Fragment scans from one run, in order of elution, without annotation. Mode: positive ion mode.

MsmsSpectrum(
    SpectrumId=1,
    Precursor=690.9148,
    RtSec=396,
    peak_list=[
    (184.0730, 15),
    (207.0953, 9),
    (231.2053, 8),
    (261.1081, 11),
    (267.1882, 6),
    (269.1938, 9),
    (340.2580, 7),
    (368.2524, 12),
    (453.3080, 10),
    (687.9022, 25),
    (688.4070, 18),
    (688.9064, 7),
    (689.4088, 7),
    (690.9128, 100)
]
)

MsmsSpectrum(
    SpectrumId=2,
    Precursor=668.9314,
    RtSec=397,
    peak_list=[
    (212.1650, 49),
    (269.1865, 93),
    (270.1877, 19),
    (299.1694, 28),
    (340.2613, 33),
    (356.1911, 22),
    (368.2544, 100),
    (369.2567, 23),
    (384.2212, 30),
    (453.3046, 75),
    (469.2781, 17),
    (512.2820, 16),
    (567.3472, 16),
    (597.3447, 17)
]
)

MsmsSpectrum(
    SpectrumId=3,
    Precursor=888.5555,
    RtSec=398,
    peak_list=[
    (296.1989, 12),
    (300.1557, 32),
    (381.2476, 22),
    (413.2390, 59),
    (414.2425, 13),
    (512.3068, 100),
    (513.3079, 28),
    (608.3776, 21),
    (626.4233, 39),
    (627.4254, 16),
    (739.4373, 38),
    (740.4347, 14),
    (853.5540, 20),
    (854.5601, 12)
]
)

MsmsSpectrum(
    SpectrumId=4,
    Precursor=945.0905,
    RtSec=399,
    peak_list=[
    (282.1809, 12),
    (355.1974, 27),
    (395.2663, 11),
    (440.2500, 43),
    (441.2532, 12),
    (523.3229, 10),
    (653.3605, 18),
    (724.4000, 11),
    (738.4141, 30),
    (739.4232, 15),
    (768.4983, 100),
    (769.4908, 81),
    (770.4903, 31),
    (851.5018, 10)
]
)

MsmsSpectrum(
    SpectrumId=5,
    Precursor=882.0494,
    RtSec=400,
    peak_list=[
    (296.1980, 20),
    (300.1546, 26),
    (381.2477, 25),
    (413.2394, 48),
    (498.2917, 100),
    (499.2920, 29),
    (537.3395, 16),
    (612.4075, 59),
    (613.4096, 21),
    (622.3917, 23),
    (725.4216, 55),
    (726.4229, 26),
    (824.4910, 18),
    (853.5543, 27)
]
)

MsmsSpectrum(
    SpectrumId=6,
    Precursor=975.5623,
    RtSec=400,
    peak_list=[
    (355.1956, 6),
    (440.2467, 12),
    (653.3650, 8),
    (738.4139, 14),
    (739.4213, 4),
    (769.4814, 6),
    (791.4666, 32),
    (792.4686, 16),
    (793.4704, 5),
    (807.4405, 6),
    (972.0572, 8),
    (972.5591, 8),
    (973.0648, 7),
    (975.5646, 100)
]
)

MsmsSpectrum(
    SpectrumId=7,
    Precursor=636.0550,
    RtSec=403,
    peak_list=[
    (169.1360, 16),
    (197.1301, 28),
    (199.1093, 61),
    (242.1509, 16),
    (270.1447, 100),
    (271.1471, 16),
    (282.1808, 77),
    (283.1828, 13),
    (299.1715, 36),
    (355.1965, 99),
    (356.2012, 21),
    (384.2239, 24),
    (395.2624, 20),
    (440.2478, 41)
]
)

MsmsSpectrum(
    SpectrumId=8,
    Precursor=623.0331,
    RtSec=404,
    peak_list=[
    (289.9429, 5),
    (331.9538, 10),
    (351.9601, 8),
    (393.9689, 18),
    (413.9749, 11),
    (415.9727, 12),
    (455.9851, 17),
    (457.9845, 6),
    (475.9936, 20),
    (477.9887, 33),
    (540.0052, 98),
    (541.0090, 14),
    (558.0159, 31),
    (623.0320, 100)
]
)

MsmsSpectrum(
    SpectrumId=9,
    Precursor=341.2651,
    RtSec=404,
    peak_list=[
    (95.0768, 6),
    (121.0333, 6),
    (137.1320, 5),
    (145.0501, 9),
    (229.0569, 5),
    (248.0402, 5),
    (254.2823, 5),
    (258.1652, 8),
    (279.2543, 7),
    (282.3159, 8),
    (283.2575, 14),
    (284.2599, 10),
    (297.2517, 6),
    (341.2630, 100)
]
)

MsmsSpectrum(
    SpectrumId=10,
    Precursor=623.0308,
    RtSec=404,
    peak_list=[
    (289.9438, 8),
    (331.9543, 10),
    (351.9564, 7),
    (393.9691, 24),
    (413.9756, 17),
    (415.9725, 14),
    (455.9862, 20),
    (457.9821, 7),
    (475.9934, 23),
    (477.9879, 43),
    (540.0053, 100),
    (541.0098, 13),
    (558.0150, 34),
    (623.0311, 90)
]
)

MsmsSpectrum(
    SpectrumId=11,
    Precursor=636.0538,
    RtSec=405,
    peak_list=[
    (169.1352, 22),
    (197.1308, 31),
    (199.1093, 46),
    (214.1203, 15),
    (270.1440, 100),
    (271.1474, 15),
    (282.1808, 74),
    (283.1828, 16),
    (299.1696, 29),
    (355.1984, 75),
    (356.1972, 14),
    (384.2225, 23),
    (395.2645, 23),
    (440.2506, 24)
]
)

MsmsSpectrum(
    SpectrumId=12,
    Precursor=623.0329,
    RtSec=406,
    peak_list=[
    (289.9451, 7),
    (331.9542, 11),
    (351.9575, 8),
    (393.9700, 22),
    (413.9742, 14),
    (415.9720, 15),
    (455.9874, 21),
    (457.9812, 7),
    (475.9932, 24),
    (477.9888, 40),
    (540.0059, 100),
    (541.0079, 10),
    (558.0154, 32),
    (623.0311, 85)
]
)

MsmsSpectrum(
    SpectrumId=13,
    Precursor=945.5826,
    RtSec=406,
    peak_list=[
    (282.1831, 13),
    (355.1975, 26),
    (395.2627, 12),
    (440.2500, 43),
    (568.3094, 8),
    (653.3643, 31),
    (654.3707, 12),
    (738.4161, 31),
    (739.4202, 13),
    (769.4840, 100),
    (770.4886, 41),
    (771.4870, 12),
    (851.5052, 11),
    (922.5381, 10)
]
)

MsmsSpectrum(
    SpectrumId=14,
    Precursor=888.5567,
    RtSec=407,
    peak_list=[
    (300.1544, 32),
    (381.2483, 24),
    (413.2389, 50),
    (498.2911, 16),
    (512.3072, 100),
    (513.3111, 28),
    (537.3398, 13),
    (612.4080, 50),
    (613.4109, 18),
    (622.3905, 20),
    (739.4363, 41),
    (740.4385, 15),
    (853.5528, 21),
    (854.5575, 12)
]
)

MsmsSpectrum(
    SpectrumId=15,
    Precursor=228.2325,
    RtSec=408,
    peak_list=[
    (114.9753, 3),
    (124.0909, 8),
    (130.1280, 3),
    (136.9967, 4),
    (148.0900, 5),
    (150.1011, 3),
    (172.0852, 3),
    (173.1030, 3),
    (187.0993, 3),
    (228.2331, 100)
]
)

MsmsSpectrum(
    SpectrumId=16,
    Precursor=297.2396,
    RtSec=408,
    peak_list=[
    (95.0560, 6),
    (95.0914, 5),
    (107.0941, 8),
    (117.0708, 5),
    (119.0897, 8),
    (140.1451, 9),
    (161.1401, 8),
    (189.1658, 6),
    (198.1092, 6),
    (219.1032, 5),
    (255.1427, 6),
    (259.2286, 5),
    (261.2195, 6),
    (297.2402, 100)
]
)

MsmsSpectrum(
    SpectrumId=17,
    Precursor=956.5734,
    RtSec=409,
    peak_list=[
    (270.1473, 15),
    (355.1957, 31),
    (440.2502, 45),
    (441.2526, 19),
    (653.3595, 38),
    (654.3647, 16),
    (738.4147, 46),
    (739.4196, 24),
    (769.4831, 53),
    (770.4781, 48),
    (771.4810, 14),
    (791.4615, 100),
    (792.4698, 43),
    (851.5037, 15)
]
)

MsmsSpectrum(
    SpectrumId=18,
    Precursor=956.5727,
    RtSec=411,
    peak_list=[
    (282.1811, 21),
    (355.1969, 39),
    (395.2647, 19),
    (440.2475, 45),
    (454.2656, 18),
    (653.3597, 34),
    (654.3596, 15),
    (738.4155, 34),
    (752.4291, 23),
    (769.4811, 100),
    (770.4811, 47),
    (771.4752, 21),
    (791.4639, 20),
    (851.4920, 16)
]
)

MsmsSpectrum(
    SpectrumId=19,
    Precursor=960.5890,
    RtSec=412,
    peak_list=[
    (282.1810, 28),
    (355.2030, 47),
    (395.2633, 33),
    (440.2480, 58),
    (441.2541, 26),
    (454.2646, 31),
    (653.3616, 33),
    (738.4133, 39),
    (752.4329, 30),
    (769.4849, 89),
    (770.4917, 45),
    (783.4959, 100),
    (784.5018, 45),
    (791.4667, 37)
]
)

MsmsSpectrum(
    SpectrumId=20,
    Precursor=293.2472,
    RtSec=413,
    peak_list=[
    (95.0913, 100),
    (96.0954, 15),
    (107.0926, 27),
    (109.1048, 35),
    (119.0897, 26),
    (121.1063, 28),
    (123.1209, 15),
    (131.0880, 40),
    (133.1037, 17),
    (135.1209, 43),
    (145.1066, 28),
    (149.1384, 18),
    (159.1193, 17),
    (177.1293, 19)
]
)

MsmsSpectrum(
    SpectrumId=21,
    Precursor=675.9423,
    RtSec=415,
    peak_list=[
    (184.0737, 33),
    (195.0973, 13),
    (212.1682, 40),
    (264.0926, 14),
    (283.2014, 100),
    (299.1689, 29),
    (333.2386, 59),
    (334.2402, 11),
    (382.2668, 86),
    (383.2687, 11),
    (467.3242, 53),
    (468.3224, 12),
    (469.2846, 20),
    (512.2770, 13)
]
)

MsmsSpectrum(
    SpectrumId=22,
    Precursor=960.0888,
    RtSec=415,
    peak_list=[
    (282.1814, 20),
    (355.1956, 38),
    (440.2471, 73),
    (441.2483, 20),
    (523.3205, 19),
    (653.3593, 35),
    (738.4194, 46),
    (739.4223, 18),
    (752.4290, 19),
    (769.4866, 42),
    (770.4835, 23),
    (783.4977, 100),
    (784.4976, 42),
    (851.5018, 22)
]
)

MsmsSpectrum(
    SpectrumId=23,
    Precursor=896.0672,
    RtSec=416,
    peak_list=[
    (300.1557, 29),
    (381.2484, 17),
    (413.2395, 46),
    (414.2379, 17),
    (426.2649, 14),
    (512.3047, 100),
    (513.3096, 25),
    (537.3396, 13),
    (612.4136, 15),
    (622.3906, 15),
    (626.4191, 33),
    (627.4260, 16),
    (739.4343, 32),
    (740.4338, 18)
]
)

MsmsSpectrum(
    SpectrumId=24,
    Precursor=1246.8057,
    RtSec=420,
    peak_list=[
    (167.1095, 3),
    (184.0727, 4),
    (215.1472, 3),
    (321.2048, 2),
    (385.1707, 2),
    (403.2047, 3),
    (469.2671, 2),
    (519.2574, 6),
    (603.5339, 2),
    (607.2349, 3),
    (785.4957, 2),
    (794.4789, 3),
    (1244.7988, 3),
    (1246.8062, 100)
]
)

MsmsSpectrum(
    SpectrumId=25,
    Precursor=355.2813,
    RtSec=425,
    peak_list=[
    (100.1170, 3),
    (121.0336, 3),
    (134.1108, 3),
    (135.0847, 2),
    (247.2167, 2),
    (282.3180, 4),
    (296.3298, 47),
    (297.3313, 7),
    (303.1801, 3),
    (336.3599, 5),
    (337.3561, 2),
    (338.3784, 64),
    (339.3828, 13),
    (355.2809, 100)
]
)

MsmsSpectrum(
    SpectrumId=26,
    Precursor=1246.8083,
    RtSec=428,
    peak_list=[
    (99.0512, 7),
    (285.1834, 8),
    (453.2994, 15),
    (495.2925, 11),
    (510.3351, 11),
    (567.3506, 21),
    (607.2625, 7),
    (663.4520, 14),
    (666.4194, 12),
    (727.4354, 7),
    (738.4196, 8),
    (751.4540, 16),
    (767.3721, 8),
    (1246.8059, 100)
]
)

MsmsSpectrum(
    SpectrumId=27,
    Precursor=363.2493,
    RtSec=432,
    peak_list=[
    (121.1046, 4),
    (135.1201, 4),
    (145.1066, 4),
    (163.1133, 6),
    (180.1398, 11),
    (226.1787, 5),
    (234.1598, 15),
    (250.1791, 4),
    (275.1618, 100),
    (276.1641, 13),
    (276.2376, 6),
    (294.2398, 4),
    (322.2694, 19),
    (363.2520, 10)
]
)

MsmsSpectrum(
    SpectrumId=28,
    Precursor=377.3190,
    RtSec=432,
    peak_list=[
    (135.1219, 12),
    (142.0840, 15),
    (157.1035, 100),
    (159.1195, 57),
    (160.1225, 13),
    (183.1185, 10),
    (197.1335, 12),
    (237.1631, 10),
    (249.1655, 15),
    (251.1793, 12),
    (252.1854, 11),
    (311.2950, 10),
    (375.3016, 10),
    (377.3196, 45)
]
)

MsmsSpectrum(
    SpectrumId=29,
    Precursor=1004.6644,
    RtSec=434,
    peak_list=[
    (758.5165, 5),
    (759.5172, 3),
    (760.5259, 1),
    (944.6433, 1),
    (945.6506, 1),
    (1004.6644, 100)
]
)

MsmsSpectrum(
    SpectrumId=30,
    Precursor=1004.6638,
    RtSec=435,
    peak_list=[
    (147.1226, 2),
    (151.0767, 2),
    (213.1323, 1),
    (289.1820, 1),
    (351.1772, 1),
    (370.1679, 2),
    (469.3358, 1),
    (677.4352, 1),
    (758.5189, 6),
    (944.6421, 2),
    (945.6537, 2),
    (1002.6310, 3),
    (1002.6771, 3),
    (1004.6647, 100)
]
)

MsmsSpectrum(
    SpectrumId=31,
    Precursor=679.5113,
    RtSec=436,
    peak_list=[
    (177.1264, 45),
    (178.1302, 4),
    (180.1141, 19),
    (181.1187, 3),
    (195.1382, 7),
    (209.1163, 11),
    (221.1160, 32),
    (222.1186, 3),
    (235.1320, 3),
    (333.2395, 13),
    (334.2448, 3),
    (351.2497, 100),
    (352.2521, 19),
    (677.4802, 51)
]
)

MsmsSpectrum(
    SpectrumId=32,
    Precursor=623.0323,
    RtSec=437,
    peak_list=[
    (289.9441, 7),
    (331.9532, 11),
    (351.9616, 7),
    (393.9692, 25),
    (413.9766, 15),
    (415.9689, 13),
    (455.9856, 16),
    (457.9837, 8),
    (475.9954, 22),
    (477.9879, 41),
    (540.0069, 100),
    (541.0104, 11),
    (558.0175, 33),
    (623.0332, 98)
]
)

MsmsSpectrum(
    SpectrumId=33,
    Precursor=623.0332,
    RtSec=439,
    peak_list=[
    (331.9536, 11),
    (351.9598, 7),
    (393.9703, 21),
    (413.9789, 14),
    (415.9721, 10),
    (455.9856, 16),
    (457.9824, 6),
    (475.9945, 20),
    (477.9883, 35),
    (538.2576, 7),
    (540.0056, 97),
    (541.0084, 11),
    (558.0156, 28),
    (623.0332, 100)
]
)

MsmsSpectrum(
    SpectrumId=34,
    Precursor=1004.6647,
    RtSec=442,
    peak_list=[
    (95.0970, 1),
    (153.0952, 1),
    (191.1066, 1),
    (208.1071, 1),
    (237.1079, 1),
    (251.1265, 1),
    (488.3718, 1),
    (525.3497, 1),
    (582.3724, 1),
    (615.3611, 1),
    (758.5131, 6),
    (759.5184, 3),
    (944.6451, 2),
    (1004.6649, 100)
]
)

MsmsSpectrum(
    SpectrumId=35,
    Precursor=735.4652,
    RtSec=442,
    peak_list=[
    (184.0756, 46),
    (207.0987, 39),
    (263.1254, 62),
    (335.2166, 63),
    (407.2408, 71),
    (423.2345, 89),
    (435.2342, 60),
    (447.2343, 53),
    (463.2628, 53),
    (487.2657, 100),
    (557.3429, 53),
    (573.3824, 46),
    (575.3552, 90),
    (647.3755, 83)
]
)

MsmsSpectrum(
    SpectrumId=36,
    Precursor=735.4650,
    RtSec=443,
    peak_list=[
    (263.1254, 26),
    (435.2351, 22),
    (445.2543, 24),
    (447.2354, 100),
    (448.2357, 31),
    (461.2495, 42),
    (463.2663, 32),
    (487.2657, 37),
    (557.3448, 27),
    (573.3417, 31),
    (575.3542, 46),
    (607.3447, 64),
    (647.3773, 51),
    (735.4662, 28)
]
)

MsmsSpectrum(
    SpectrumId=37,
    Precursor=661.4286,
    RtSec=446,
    peak_list=[
    (207.1011, 61),
    (221.1140, 33),
    (233.1143, 19),
    (251.0898, 22),
    (277.2180, 16),
    (317.2086, 80),
    (333.2021, 45),
    (335.2227, 16),
    (499.3429, 25),
    (501.3209, 100),
    (515.3309, 39),
    (573.3383, 19),
    (627.4209, 16),
    (661.4280, 33)
]
)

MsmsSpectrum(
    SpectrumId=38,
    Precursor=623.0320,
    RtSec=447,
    peak_list=[
    (289.9444, 6),
    (331.9554, 12),
    (351.9598, 9),
    (373.9629, 6),
    (393.9693, 23),
    (413.9765, 13),
    (415.9711, 12),
    (455.9886, 20),
    (475.9941, 19),
    (477.9897, 37),
    (540.0056, 100),
    (541.0066, 13),
    (558.0170, 31),
    (623.0323, 87)
]
)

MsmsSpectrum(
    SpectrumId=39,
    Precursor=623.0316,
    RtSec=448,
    peak_list=[
    (289.9410, 10),
    (331.9525, 12),
    (351.9583, 9),
    (393.9691, 26),
    (413.9752, 18),
    (415.9719, 17),
    (455.9861, 21),
    (457.9819, 6),
    (475.9926, 25),
    (477.9882, 44),
    (540.0057, 100),
    (541.0082, 13),
    (558.0154, 38),
    (623.0322, 89)
]
)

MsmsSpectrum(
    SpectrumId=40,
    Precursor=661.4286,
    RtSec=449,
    peak_list=[
    (207.1001, 87),
    (221.1207, 19),
    (249.1087, 21),
    (259.1714, 16),
    (317.2104, 82),
    (318.2091, 18),
    (333.2045, 36),
    (335.2121, 22),
    (336.2276, 16),
    (499.3333, 23),
    (501.3142, 100),
    (502.3217, 49),
    (627.4310, 19),
    (661.4286, 32)
]
)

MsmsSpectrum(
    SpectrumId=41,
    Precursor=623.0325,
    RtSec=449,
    peak_list=[
    (289.9433, 10),
    (331.9530, 15),
    (351.9597, 12),
    (393.9697, 24),
    (413.9756, 21),
    (415.9722, 16),
    (455.9870, 23),
    (457.9818, 7),
    (475.9938, 25),
    (477.9885, 48),
    (540.0072, 100),
    (541.0065, 13),
    (558.0167, 36),
    (623.0322, 91)
]
)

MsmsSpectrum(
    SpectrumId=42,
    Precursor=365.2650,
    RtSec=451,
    peak_list=[
    (110.0383, 14),
    (123.0477, 6),
    (147.1168, 6),
    (149.1004, 6),
    (149.1404, 5),
    (151.0717, 5),
    (184.0815, 4),
    (232.0800, 3),
    (235.1316, 100),
    (236.1271, 5),
    (264.1609, 5),
    (278.2592, 4),
    (279.2684, 4),
    (324.2866, 14)
]
)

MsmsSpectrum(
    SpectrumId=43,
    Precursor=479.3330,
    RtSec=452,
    peak_list=[
    (139.0809, 8),
    (153.0555, 12),
    (167.1060, 8),
    (169.0548, 7),
    (226.1153, 10),
    (239.1278, 100),
    (240.1299, 13),
    (253.1413, 14),
    (295.1843, 14),
    (339.2142, 11),
    (391.2452, 69),
    (392.2487, 17),
    (461.3243, 19),
    (479.3326, 16)
]
)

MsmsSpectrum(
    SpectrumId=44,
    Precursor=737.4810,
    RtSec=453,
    peak_list=[
    (139.0390, 21),
    (184.0765, 25),
    (223.1340, 46),
    (236.1462, 26),
    (323.1452, 20),
    (389.2237, 26),
    (435.2313, 24),
    (474.3764, 100),
    (475.2708, 19),
    (475.3825, 19),
    (498.3760, 42),
    (577.3696, 27),
    (607.3416, 24),
    (737.4824, 34)
]
)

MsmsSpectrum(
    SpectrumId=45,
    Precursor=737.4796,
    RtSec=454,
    peak_list=[
    (207.1027, 38),
    (211.0571, 41),
    (223.1307, 61),
    (236.1508, 38),
    (253.1036, 36),
    (263.1262, 56),
    (335.1473, 35),
    (407.2376, 52),
    (423.2333, 100),
    (435.2308, 39),
    (474.3788, 67),
    (577.3707, 66),
    (607.3463, 58),
    (737.4771, 91)
]
)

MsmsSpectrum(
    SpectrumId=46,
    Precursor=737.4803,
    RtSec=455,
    peak_list=[
    (211.0585, 56),
    (263.1276, 42),
    (335.1450, 44),
    (423.2340, 57),
    (435.2368, 39),
    (447.2341, 100),
    (448.2415, 33),
    (461.2483, 46),
    (474.3810, 69),
    (573.3380, 56),
    (577.3660, 68),
    (607.3421, 59),
    (735.4615, 35),
    (737.4839, 72)
]
)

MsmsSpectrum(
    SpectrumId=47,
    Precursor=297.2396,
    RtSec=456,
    peak_list=[
    (95.0899, 27),
    (109.1068, 35),
    (121.1011, 23),
    (135.1244, 20),
    (139.0700, 26),
    (157.1024, 24),
    (165.1255, 25),
    (173.0880, 22),
    (190.1641, 20),
    (227.2255, 19),
    (251.1904, 23),
    (254.2823, 26),
    (277.2133, 27),
    (297.2352, 100)
]
)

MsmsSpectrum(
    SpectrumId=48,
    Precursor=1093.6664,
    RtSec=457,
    peak_list=[
    (333.2002, 17),
    (431.2351, 11),
    (477.2363, 8),
    (531.3206, 9),
    (573.3260, 9),
    (587.3520, 10),
    (589.3356, 9),
    (615.3436, 11),
    (666.6234, 16),
    (667.6426, 15),
    (933.5556, 18),
    (934.5614, 15),
    (1005.5852, 16),
    (1093.6659, 100)
]
)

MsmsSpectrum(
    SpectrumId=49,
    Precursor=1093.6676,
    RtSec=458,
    peak_list=[
    (333.2032, 12),
    (349.1991, 7),
    (459.2343, 7),
    (555.3314, 7),
    (589.3243, 7),
    (603.3476, 7),
    (666.6364, 14),
    (667.6388, 13),
    (933.5560, 17),
    (934.5534, 15),
    (1005.5722, 14),
    (1059.6682, 12),
    (1091.6469, 7),
    (1093.6664, 100)
]
)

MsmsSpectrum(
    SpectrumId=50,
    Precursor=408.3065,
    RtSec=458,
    peak_list=[
    (133.1047, 13),
    (136.0780, 14),
    (150.0930, 19),
    (164.1142, 11),
    (173.0960, 31),
    (178.1250, 21),
    (191.1072, 19),
    (192.1094, 13),
    (248.1605, 13),
    (250.1787, 100),
    (251.1832, 17),
    (266.1670, 19),
    (267.1753, 24),
    (268.1820, 13)
]
)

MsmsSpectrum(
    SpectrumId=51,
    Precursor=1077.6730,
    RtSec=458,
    peak_list=[
    (247.1317, 11),
    (351.2059, 16),
    (447.2202, 11),
    (559.3144, 14),
    (587.3480, 18),
    (645.3559, 12),
    (727.4421, 11),
    (771.4708, 14),
    (917.5688, 18),
    (918.5599, 15),
    (932.5760, 11),
    (989.5769, 19),
    (1075.6602, 13),
    (1077.6782, 100)
]
)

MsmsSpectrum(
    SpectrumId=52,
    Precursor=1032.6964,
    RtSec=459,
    peak_list=[
    (109.1028, 3),
    (187.1541, 3),
    (225.1136, 3),
    (259.1708, 4),
    (275.1992, 3),
    (355.2005, 4),
    (379.2172, 4),
    (453.3052, 4),
    (666.4288, 3),
    (738.3981, 5),
    (751.4733, 5),
    (758.5224, 6),
    (1030.5944, 4),
    (1032.6967, 100)
]
)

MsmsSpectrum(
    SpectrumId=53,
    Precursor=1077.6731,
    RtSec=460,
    peak_list=[
    (333.2008, 11),
    (603.3588, 6),
    (617.3716, 6),
    (641.3773, 9),
    (771.4680, 7),
    (783.4671, 7),
    (917.5587, 19),
    (918.5614, 14),
    (919.5719, 8),
    (989.5862, 11),
    (1043.6729, 9),
    (1075.6372, 10),
    (1075.6942, 8),
    (1077.6671, 100)
]
)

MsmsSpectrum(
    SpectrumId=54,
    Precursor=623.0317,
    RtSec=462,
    peak_list=[
    (289.9431, 8),
    (331.9537, 11),
    (351.9599, 8),
    (393.9701, 21),
    (413.9774, 15),
    (415.9731, 15),
    (455.9881, 23),
    (457.9845, 5),
    (475.9932, 23),
    (477.9886, 37),
    (540.0055, 100),
    (541.0075, 12),
    (558.0164, 32),
    (623.0320, 87)
]
)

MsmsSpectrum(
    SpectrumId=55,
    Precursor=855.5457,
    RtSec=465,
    peak_list=[
    (209.1149, 5),
    (297.1672, 6),
    (298.1678, 2),
    (395.2363, 22),
    (396.2491, 4),
    (411.3215, 3),
    (423.2744, 2),
    (483.2903, 30),
    (484.2916, 7),
    (581.3670, 17),
    (582.3679, 5),
    (669.4126, 15),
    (670.4171, 6),
    (855.5462, 100)
]
)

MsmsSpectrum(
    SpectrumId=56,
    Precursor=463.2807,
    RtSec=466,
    peak_list=[
    (195.1379, 1),
    (203.1054, 1),
    (213.1649, 1),
    (235.1303, 1),
    (261.1459, 1),
    (333.2065, 1),
    (335.2224, 1),
    (355.2220, 47),
    (356.2296, 10),
    (357.2291, 2),
    (373.2427, 2),
    (396.3305, 1),
    (461.2938, 1),
    (463.2806, 100)
]
)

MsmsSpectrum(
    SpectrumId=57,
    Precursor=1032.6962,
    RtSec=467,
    peak_list=[
    (181.0493, 12),
    (195.0658, 9),
    (259.1689, 100),
    (260.1740, 22),
    (269.1833, 9),
    (270.1407, 8),
    (449.1838, 11),
    (547.2556, 9),
    (561.2658, 12),
    (732.4204, 10),
    (969.5673, 10),
    (970.5995, 9),
    (1002.5640, 28),
    (1032.7058, 64)
]
)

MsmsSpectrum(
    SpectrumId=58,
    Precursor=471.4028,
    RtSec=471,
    peak_list=[
    (95.0886, 25),
    (97.1061, 37),
    (107.0912, 54),
    (121.1045, 67),
    (123.1201, 39),
    (135.1206, 49),
    (163.1510, 100),
    (181.1585, 98),
    (219.2104, 45),
    (237.2200, 71),
    (306.1271, 42),
    (362.1855, 40),
    (417.3714, 37),
    (435.3807, 22)
]
)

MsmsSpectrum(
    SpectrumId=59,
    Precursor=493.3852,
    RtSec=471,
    peak_list=[
    (95.0932, 2),
    (147.1160, 3),
    (149.1384, 2),
    (163.1576, 2),
    (187.1496, 2),
    (187.2264, 2),
    (198.0941, 2),
    (242.2832, 2),
    (270.3182, 2),
    (355.2168, 5),
    (451.3129, 5),
    (452.3198, 3),
    (491.4185, 2),
    (493.3836, 100)
]
)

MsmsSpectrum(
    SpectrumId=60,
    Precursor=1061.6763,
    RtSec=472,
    peak_list=[
    (335.2190, 13),
    (717.4547, 13),
    (742.4578, 15),
    (744.4705, 13),
    (755.4662, 14),
    (867.5526, 13),
    (899.5514, 13),
    (901.5700, 28),
    (902.5715, 17),
    (971.5826, 13),
    (973.5891, 19),
    (1027.6832, 13),
    (1059.6697, 34),
    (1061.6765, 100)
]
)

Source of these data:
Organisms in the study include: Trachymyrmex septentrionalis, Trichoderma sp. JKS1884
Instrument: maXis
Sample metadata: treatment: Trichoderma sp. JKS1884; time: day 4; material: fungus garden; extract: dichloromethane:methanol 2:1
Data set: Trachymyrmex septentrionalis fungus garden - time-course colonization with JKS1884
